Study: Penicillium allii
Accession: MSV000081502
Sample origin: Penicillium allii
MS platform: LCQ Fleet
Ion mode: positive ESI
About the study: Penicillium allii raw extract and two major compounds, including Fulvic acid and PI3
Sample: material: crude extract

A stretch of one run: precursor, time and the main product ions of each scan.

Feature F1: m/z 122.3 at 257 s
(78.9) 11 / (79.8) 1 / (80.8) 29 / (81.9) 1 / (87.9) 2 / (89.2) 4 / (89.9) 11 / (94.0) 10 / (94.9) 6 / (101.9) 82 /
(102.8) 1 / (103.9) 36 / (104.9) 19 / (106.4) 1 / (107.0) 2 / (110.2) 44 / (110.8) 100 / (119.1) 5 / (119.9) 2 / (121.9) 14

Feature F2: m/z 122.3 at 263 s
(59.9) 2 / (78.9) 6 / (80.8) 8 / (88.7) 1 / (89.9) 4 / (94.0) 3 / (95.0) 4 / (101.9) 72 / (104.0) 17 / (104.9) 8 /
(108.6) 1 / (109.9) 11 / (110.7) 100 / (119.5) 2 / (122.1) 10

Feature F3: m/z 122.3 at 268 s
(59.1) 1 / (60.0) 1 / (78.9) 13 / (80.7) 26 / (88.0) 1 / (88.9) 5 / (89.8) 9 / (94.1) 5 / (95.0) 9 / (100.5) 1 /
(101.9) 98 / (104.0) 41 / (105.0) 16 / (106.9) 2 / (110.0) 19 / (110.7) 100 / (111.8) 2 / (118.8) 1 / (119.7) 2 / (121.9) 17

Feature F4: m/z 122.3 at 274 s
(78.9) 6 / (80.8) 13 / (88.8) 2 / (89.9) 4 / (93.9) 4 / (94.9) 3 / (101.9) 66 / (103.9) 19 / (104.9) 11 / (109.8) 9 /
(110.7) 100 / (111.9) 1 / (122.0) 10

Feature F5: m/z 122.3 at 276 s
(58.9) 2 / (59.8) 2 / (78.9) 6 / (80.9) 15 / (88.9) 1 / (89.9) 7 / (93.2) 1 / (93.9) 2 / (94.9) 4 / (101.9) 65 /
(103.9) 17 / (104.9) 13 / (110.6) 100 / (119.2) 1 / (122.1) 12

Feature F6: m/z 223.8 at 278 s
(113.0) 2 / (121.0) 4 / (123.0) 2 / (135.2) 4 / (136.9) 3 / (139.0) 3 / (147.0) 3 / (148.3) 2 / (149.0) 8 / (153.1) 5 /
(154.0) 3 / (160.9) 3 / (163.1) 4 / (164.1) 3 / (165.0) 6 / (167.1) 8 / (168.0) 2 / (177.0) 100 / (178.0) 18 / (179.1) 6 /
(180.1) 4 / (181.3) 8 / (182.2) 12 / (183.0) 94 / (187.5) 5 / (192.1) 2 / (195.1) 11 / (196.2) 4 / (200.9) 88 / (205.1) 54 /
(206.1) 23 / (207.1) 29 / (208.9) 12 / (210.0) 2 / (211.1) 2 / (212.0) 2

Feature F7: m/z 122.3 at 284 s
(78.8) 3 / (80.8) 8 / (89.9) 5 / (93.9) 2 / (94.9) 3 / (101.8) 69 / (103.9) 10 / (105.0) 7 / (110.6) 100 / (118.7) 1 /
(119.5) 2 / (122.1) 5

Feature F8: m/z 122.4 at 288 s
(78.9) 4 / (80.9) 8 / (89.9) 4 / (93.9) 2 / (94.9) 2 / (101.9) 81 / (104.0) 12 / (105.0) 8 / (108.6) 4 / (110.0) 22 /
(110.7) 100 / (119.4) 2 / (122.1) 4

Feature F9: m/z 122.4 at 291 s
(78.9) 2 / (80.8) 6 / (89.9) 3 / (94.9) 2 / (101.8) 82 / (103.9) 9 / (105.0) 8 / (105.8) 2 / (110.0) 19 / (110.7) 100 /
(118.7) 1 / (119.5) 1 / (122.1) 4

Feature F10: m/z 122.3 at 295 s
(58.7) 1 / (78.9) 5 / (80.8) 16 / (89.1) 1 / (89.9) 5 / (94.0) 2 / (94.9) 4 / (101.9) 92 / (103.9) 13 / (104.9) 12 /
(105.8) 2 / (107.4) 1 / (108.7) 1 / (110.1) 28 / (110.8) 100 / (122.0) 10

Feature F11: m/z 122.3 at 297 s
(59.9) 2 / (78.9) 4 / (80.8) 18 / (89.9) 6 / (93.9) 1 / (94.9) 2 / (101.8) 71 / (103.0) 3 / (104.0) 13 / (104.9) 11 /
(107.1) 2 / (110.6) 100 / (122.0) 10

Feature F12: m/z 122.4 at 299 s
(58.9) 1 / (78.9) 3 / (80.8) 16 / (89.9) 5 / (93.8) 3 / (95.0) 4 / (101.3) 4 / (101.9) 100 / (104.0) 14 / (104.9) 10 /
(106.0) 1 / (110.1) 37 / (110.8) 98 / (117.7) 1 / (119.0) 1 / (119.7) 4 / (122.0) 8

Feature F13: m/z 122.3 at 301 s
(59.8) 2 / (78.9) 3 / (80.8) 12 / (89.9) 5 / (93.9) 2 / (94.9) 3 / (101.9) 63 / (103.9) 12 / (104.9) 9 / (109.3) 3 /
(110.7) 100 / (119.6) 1 / (122.0) 11

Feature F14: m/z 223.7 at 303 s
(121.0) 2 / (123.0) 2 / (134.9) 2 / (136.8) 1 / (138.9) 2 / (145.0) 2 / (148.0) 3 / (148.9) 6 / (153.1) 2 / (161.1) 2 /
(162.0) 1 / (163.1) 4 / (165.0) 6 / (166.1) 1 / (167.0) 4 / (168.0) 2 / (177.0) 100 / (178.1) 5 / (179.2) 3 / (179.9) 1 /
(181.2) 5 / (182.1) 15 / (183.0) 36 / (187.0) 4 / (189.1) 5 / (191.0) 2 / (194.9) 7 / (196.0) 2 / (200.9) 70 / (205.0) 34 /
(206.0) 16 / (207.1) 11 / (209.1) 10 / (211.1) 4 / (212.0) 2 / (223.7) 3

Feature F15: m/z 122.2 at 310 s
(58.9) 2 / (59.8) 2 / (78.7) 29 / (80.8) 94 / (89.1) 10 / (89.9) 17 / (94.0) 3 / (94.9) 5 / (101.9) 69 / (103.9) 100 /
(104.9) 60 / (106.1) 2 / (110.6) 86 / (111.9) 2 / (119.3) 9 / (122.0) 46

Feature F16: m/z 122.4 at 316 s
(78.9) 2 / (80.8) 6 / (89.8) 2 / (94.0) 1 / (94.9) 2 / (101.8) 87 / (104.0) 8 / (104.9) 5 / (110.2) 22 / (110.8) 100 /
(122.1) 4

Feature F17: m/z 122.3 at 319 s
(58.8) 2 / (59.9) 1 / (78.9) 4 / (80.7) 14 / (88.9) 1 / (89.9) 7 / (93.9) 2 / (95.0) 2 / (101.8) 62 / (104.0) 12 /
(104.9) 9 / (110.6) 100 / (111.7) 1 / (114.0) 1 / (119.2) 1 / (121.9) 12

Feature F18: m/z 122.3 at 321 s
(59.9) 1 / (78.9) 4 / (80.8) 13 / (89.8) 5 / (94.7) 5 / (101.9) 86 / (104.0) 18 / (104.9) 6 / (108.7) 1 / (110.0) 13 /
(110.7) 100 / (119.3) 2 / (122.0) 12

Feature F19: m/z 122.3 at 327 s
(59.9) 1 / (78.9) 7 / (80.8) 20 / (90.0) 5 / (93.9) 5 / (94.9) 3 / (101.9) 100 / (103.9) 13 / (105.0) 7 / (107.1) 1 /
(110.2) 52 / (110.8) 89 / (119.2) 4 / (122.1) 6

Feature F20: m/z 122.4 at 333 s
(78.9) 3 / (80.8) 11 / (89.9) 2 / (94.0) 2 / (94.9) 4 / (101.9) 80 / (104.0) 8 / (104.9) 6 / (108.7) 2 / (110.1) 26 /
(110.8) 100 / (118.8) 1 / (119.6) 3 / (122.0) 8

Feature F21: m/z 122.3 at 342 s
(58.8) 1 / (78.9) 6 / (80.8) 15 / (89.8) 5 / (93.9) 5 / (94.9) 3 / (101.8) 94 / (104.0) 20 / (105.0) 15 / (110.1) 48 /
(110.8) 100 / (119.2) 4 / (122.1) 7

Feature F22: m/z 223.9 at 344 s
(106.9) 2 / (108.8) 2 / (121.1) 2 / (122.9) 3 / (135.0) 4 / (147.0) 3 / (148.9) 5 / (159.0) 4 / (161.9) 4 / (163.1) 5 /
(164.1) 3 / (165.1) 9 / (166.1) 3 / (167.1) 3 / (177.0) 71 / (178.1) 15 / (179.0) 2 / (180.1) 5 / (181.3) 11 / (182.1) 12 /
(182.9) 100 / (187.1) 2 / (191.0) 3 / (192.0) 3 / (193.1) 6 / (194.1) 2 / (195.2) 9 / (196.2) 3 / (200.9) 92 / (205.1) 40 /
(206.1) 36 / (207.1) 23 / (209.0) 10 / (210.1) 3 / (210.9) 3 / (211.7) 3

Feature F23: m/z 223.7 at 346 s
(118.9) 1 / (120.0) 2 / (124.9) 1 / (137.1) 2 / (139.1) 1 / (145.0) 2 / (147.0) 4 / (149.0) 9 / (161.0) 2 / (161.9) 2 /
(163.0) 3 / (165.1) 8 / (166.4) 2 / (167.1) 6 / (177.0) 91 / (178.0) 6 / (179.2) 4 / (180.0) 1 / (181.2) 5 / (182.1) 11 /
(183.0) 52 / (187.0) 5 / (191.2) 1 / (192.9) 2 / (195.1) 10 / (196.2) 2 / (197.9) 1 / (200.9) 100 / (205.1) 37 / (206.1) 11 /
(207.1) 6 / (208.9) 15 / (210.1) 2 / (211.1) 5 / (211.9) 2 / (218.8) 3

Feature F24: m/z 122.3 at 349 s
(59.7) 1 / (78.9) 4 / (80.8) 9 / (90.0) 4 / (93.9) 2 / (94.9) 5 / (101.9) 89 / (103.9) 13 / (104.9) 10 / (110.0) 19 /
(110.7) 100 / (111.9) 1 / (119.6) 2 / (122.1) 8

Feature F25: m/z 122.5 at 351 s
(78.9) 3 / (80.7) 5 / (89.9) 2 / (94.9) 2 / (101.9) 100 / (103.9) 6 / (104.9) 6 / (110.0) 18 / (110.8) 100 / (119.6) 2 /
(122.1) 5

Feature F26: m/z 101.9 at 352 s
(81.4) 5 / (90.3) 100 / (98.1) 3 / (99.2) 60 / (101.9) 1

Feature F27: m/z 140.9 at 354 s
(66.8) 2 / (70.9) 3 / (71.9) 1 / (80.9) 1 / (83.9) 2 / (84.8) 1 / (95.0) 7 / (96.1) 1 / (97.1) 5 / (97.9) 32 /
(98.8) 15 / (99.9) 9 / (112.1) 7 / (113.0) 4 / (116.9) 2 / (122.3) 6 / (123.0) 33 / (124.0) 4 / (125.9) 100 / (128.8) 3 /
(141.0) 45

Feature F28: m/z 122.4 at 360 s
(78.9) 2 / (80.8) 5 / (89.9) 1 / (101.9) 80 / (104.0) 6 / (105.0) 4 / (110.0) 10 / (110.7) 100 / (122.1) 4

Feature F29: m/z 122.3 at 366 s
(78.9) 5 / (80.8) 16 / (88.9) 2 / (89.9) 6 / (93.9) 3 / (95.0) 4 / (101.3) 3 / (101.9) 61 / (103.9) 19 / (104.9) 13 /
(107.0) 2 / (109.2) 2 / (110.1) 15 / (110.7) 100 / (119.3) 2 / (121.9) 11

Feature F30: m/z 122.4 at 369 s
(78.8) 1 / (80.8) 6 / (89.9) 2 / (94.0) 1 / (95.0) 2 / (101.9) 86 / (104.0) 5 / (104.9) 5 / (108.7) 2 / (110.1) 27 /
(110.8) 100 / (119.4) 2 / (122.2) 6

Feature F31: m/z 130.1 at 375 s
(56.8) 15 / (73.9) 100 / (88.0) 1 / (88.9) 2 / (111.9) 2 / (112.9) 1 / (130.1) 24

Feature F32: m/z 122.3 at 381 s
(78.8) 4 / (80.8) 13 / (89.8) 2 / (93.9) 3 / (94.9) 1 / (101.9) 75 / (103.9) 11 / (104.9) 8 / (106.0) 1 / (107.3) 1 /
(110.6) 100 / (119.6) 3 / (121.9) 9

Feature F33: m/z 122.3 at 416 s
(78.9) 4 / (80.8) 17 / (88.9) 1 / (89.9) 5 / (93.9) 5 / (94.9) 1 / (101.9) 96 / (103.9) 14 / (104.9) 10 / (110.1) 25 /
(110.8) 100 / (119.5) 3 / (122.0) 11

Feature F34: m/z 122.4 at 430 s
(80.8) 3 / (95.0) 1 / (101.9) 88 / (104.0) 5 / (104.9) 2 / (109.0) 2 / (110.0) 19 / (110.7) 100 / (118.8) 1

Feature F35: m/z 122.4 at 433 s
(78.9) 2 / (80.8) 5 / (90.0) 2 / (94.9) 2 / (101.9) 71 / (104.0) 4 / (104.9) 4 / (109.2) 2 / (110.0) 15 / (110.7) 100 /
(119.3) 2

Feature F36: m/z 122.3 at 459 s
(78.9) 4 / (80.8) 8 / (90.0) 3 / (93.8) 2 / (95.0) 2 / (101.9) 66 / (103.9) 8 / (104.9) 6 / (108.4) 1 / (110.6) 100 /
(118.8) 1 / (122.1) 11

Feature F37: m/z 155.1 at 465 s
(70.9) 2 / (79.0) 2 / (80.9) 34 / (85.0) 5 / (92.8) 1 / (98.9) 3 / (109.0) 100 / (109.9) 1 / (111.9) 2 / (113.0) 2 /
(113.8) 13 / (127.0) 58 / (127.9) 2 / (132.0) 2 / (137.1) 18 / (143.3) 2 / (155.0) 21

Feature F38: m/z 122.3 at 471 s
(59.1) 2 / (59.9) 2 / (78.9) 10 / (80.8) 29 / (89.0) 2 / (90.0) 9 / (93.9) 7 / (94.9) 7 / (101.9) 75 / (103.9) 25 /
(104.9) 14 / (110.2) 51 / (110.8) 100 / (112.0) 1 / (119.3) 1 / (122.0) 20

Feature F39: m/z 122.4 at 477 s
(78.9) 1 / (80.7) 3 / (94.9) 1 / (101.8) 93 / (104.0) 4 / (104.9) 3 / (108.7) 1 / (110.0) 19 / (110.7) 100 / (122.1) 6

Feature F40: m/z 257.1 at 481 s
(121.0) 6 / (136.9) 17 / (141.1) 1 / (144.9) 1 / (157.0) 11 / (159.1) 2 / (173.0) 8 / (185.2) 2 / (186.2) 3 / (187.0) 9 /
(189.1) 1 / (201.1) 17 / (213.1) 12 / (215.0) 16 / (217.1) 100 / (229.0) 44 / (239.0) 9 / (257.2) 2
